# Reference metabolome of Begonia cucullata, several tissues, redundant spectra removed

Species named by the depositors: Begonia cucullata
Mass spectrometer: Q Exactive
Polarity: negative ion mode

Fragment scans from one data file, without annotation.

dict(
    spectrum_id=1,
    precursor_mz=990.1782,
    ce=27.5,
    MZ=np.array([151.004,178.998,243.030,255.030,271.025,272.031,300.027,301.035,463.088,464.091]),
    y=np.array([6,3,4,12,29,2,68,29,100,7])
)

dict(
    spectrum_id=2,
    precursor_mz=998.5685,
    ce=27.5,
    MZ=np.array([74.952,93.945,280.940,434.461,492.434,587.202]),
    y=np.array([61,71,85,100,85,80])
)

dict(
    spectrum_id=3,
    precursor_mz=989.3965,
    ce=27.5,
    MZ=np.array([99.926,114.934,116.929,117.019,117.929,134.895]),
    y=np.array([15,2,100,1,3,2])
)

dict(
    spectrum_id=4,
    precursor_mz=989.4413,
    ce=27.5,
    MZ=np.array([99.926,116.929,117.929]),
    y=np.array([14,100,3])
)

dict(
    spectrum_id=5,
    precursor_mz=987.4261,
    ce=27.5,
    MZ=np.array([99.926,116.929,117.019,117.929]),
    y=np.array([15,100,1,3])
)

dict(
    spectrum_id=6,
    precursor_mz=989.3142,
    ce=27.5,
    MZ=np.array([151.004,178.999,243.030,255.030,271.025,272.030,300.027,301.035,609.146,610.149]),
    y=np.array([6,3,5,14,30,2,65,19,100,8])
)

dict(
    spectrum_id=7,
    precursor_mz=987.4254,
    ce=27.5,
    MZ=np.array([99.926,116.929,117.019,117.929]),
    y=np.array([15,100,1,3])
)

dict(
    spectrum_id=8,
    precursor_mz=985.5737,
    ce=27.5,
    MZ=np.array([71.014,99.926,116.929,247.207,277.217,291.197,309.207,310.210,397.135,415.146]),
    y=np.array([3,3,23,4,7,25,100,5,14,4])
)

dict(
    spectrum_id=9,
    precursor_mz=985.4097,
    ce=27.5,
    MZ=np.array([99.926,116.929,117.019,117.929]),
    y=np.array([15,100,1,3])
)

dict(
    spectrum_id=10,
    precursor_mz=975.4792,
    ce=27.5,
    MZ=np.array([88.988,116.929,117.929,209.118]),
    y=np.array([100,5,1,1])
)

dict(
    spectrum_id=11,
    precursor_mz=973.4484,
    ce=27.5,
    MZ=np.array([99.926,114.934,116.929,117.019,117.929]),
    y=np.array([14,1,100,1,3])
)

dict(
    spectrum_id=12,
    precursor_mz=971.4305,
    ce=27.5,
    MZ=np.array([73.029,99.926,114.934,116.929,117.019,117.929]),
    y=np.array([1,14,1,100,2,3])
)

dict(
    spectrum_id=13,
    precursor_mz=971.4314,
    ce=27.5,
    MZ=np.array([99.926,114.934,116.929,117.019,117.929]),
    y=np.array([13,1,100,1,3])
)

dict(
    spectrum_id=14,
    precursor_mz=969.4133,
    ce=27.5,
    MZ=np.array([99.926,114.934,116.929,117.019,117.929]),
    y=np.array([13,1,100,1,3])
)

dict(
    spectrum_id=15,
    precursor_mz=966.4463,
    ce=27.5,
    MZ=np.array([68.996,78.919,79.957,80.965,96.960,97.931,112.986,114.934,116.929,126.905]),
    y=np.array([8,14,17,10,31,14,10,100,45,14])
)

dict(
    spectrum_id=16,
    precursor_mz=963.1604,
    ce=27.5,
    MZ=np.array([85.030,151.004,178.999,243.029,255.030,271.025,300.027,301.035,463.088,464.091]),
    y=np.array([2,6,3,4,11,25,62,27,100,7])
)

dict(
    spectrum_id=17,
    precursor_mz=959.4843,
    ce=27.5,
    MZ=np.array([88.004,88.988,89.024,171.103,209.118,291.196,307.192,309.207,327.217]),
    y=np.array([1,100,2,1,1,1,1,2,2])
)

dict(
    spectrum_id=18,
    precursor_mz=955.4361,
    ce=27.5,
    MZ=np.array([73.029,99.926,116.929,117.019,117.929]),
    y=np.array([1,13,100,2,3])
)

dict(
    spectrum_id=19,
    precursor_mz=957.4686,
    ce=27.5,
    MZ=np.array([88.988,89.024,116.929,309.208]),
    y=np.array([100,1,2,1])
)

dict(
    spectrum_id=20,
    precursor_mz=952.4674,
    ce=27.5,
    MZ=np.array([78.959,79.958,80.965,94.981,96.960,114.934,116.929,164.987,225.007,307.189]),
    y=np.array([19,30,55,16,88,10,100,10,13,12])
)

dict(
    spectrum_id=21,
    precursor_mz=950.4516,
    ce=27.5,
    MZ=np.array([78.919,78.959,80.965,114.934,116.929,255.233,256.236,452.277,453.281,454.282]),
    y=np.array([30,49,33,68,100,88,82,41,67,52])
)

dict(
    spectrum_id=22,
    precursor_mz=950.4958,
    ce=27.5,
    MZ=np.array([71.014,78.959,79.957,80.965,85.030,96.960,116.929,171.103,209.118,327.218]),
    y=np.array([5,4,79,12,4,100,33,4,4,4])
)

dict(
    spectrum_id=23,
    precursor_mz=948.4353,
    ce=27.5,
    MZ=np.array([78.959,79.957,80.965,94.981,96.960,116.929,126.906,307.190,443.332,876.478]),
    y=np.array([17,17,18,12,100,20,11,15,12,16])
)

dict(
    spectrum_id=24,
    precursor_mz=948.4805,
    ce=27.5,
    MZ=np.array([80.965,96.960,112.986,116.928,126.905,209.119,210.122,277.217,278.221,397.132]),
    y=np.array([34,46,26,25,27,100,40,35,29,23])
)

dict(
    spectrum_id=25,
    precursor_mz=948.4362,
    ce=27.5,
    MZ=np.array([79.957,80.965,94.981,96.960,126.905,278.983,429.892,690.127]),
    y=np.array([55,73,69,100,66,50,52,55])
)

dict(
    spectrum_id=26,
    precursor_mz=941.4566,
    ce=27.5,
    MZ=np.array([73.029,99.926,116.929,117.019,117.929]),
    y=np.array([2,11,100,3,4])
)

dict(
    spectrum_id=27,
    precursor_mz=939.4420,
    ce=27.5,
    MZ=np.array([73.029,99.926,112.986,116.929,117.019,117.929]),
    y=np.array([2,11,1,100,4,3])
)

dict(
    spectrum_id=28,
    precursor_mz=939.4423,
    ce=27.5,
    MZ=np.array([73.029,99.926,116.929,117.019,117.929,134.895]),
    y=np.array([2,11,100,3,3,2])
)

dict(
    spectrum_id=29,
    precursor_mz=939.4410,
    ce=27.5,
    MZ=np.array([73.029,99.926,116.929,117.019,117.929]),
    y=np.array([2,12,100,2,3])
)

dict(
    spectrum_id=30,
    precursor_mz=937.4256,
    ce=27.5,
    MZ=np.array([73.029,99.926,114.934,116.929,117.019,117.929]),
    y=np.array([2,12,1,100,3,3])
)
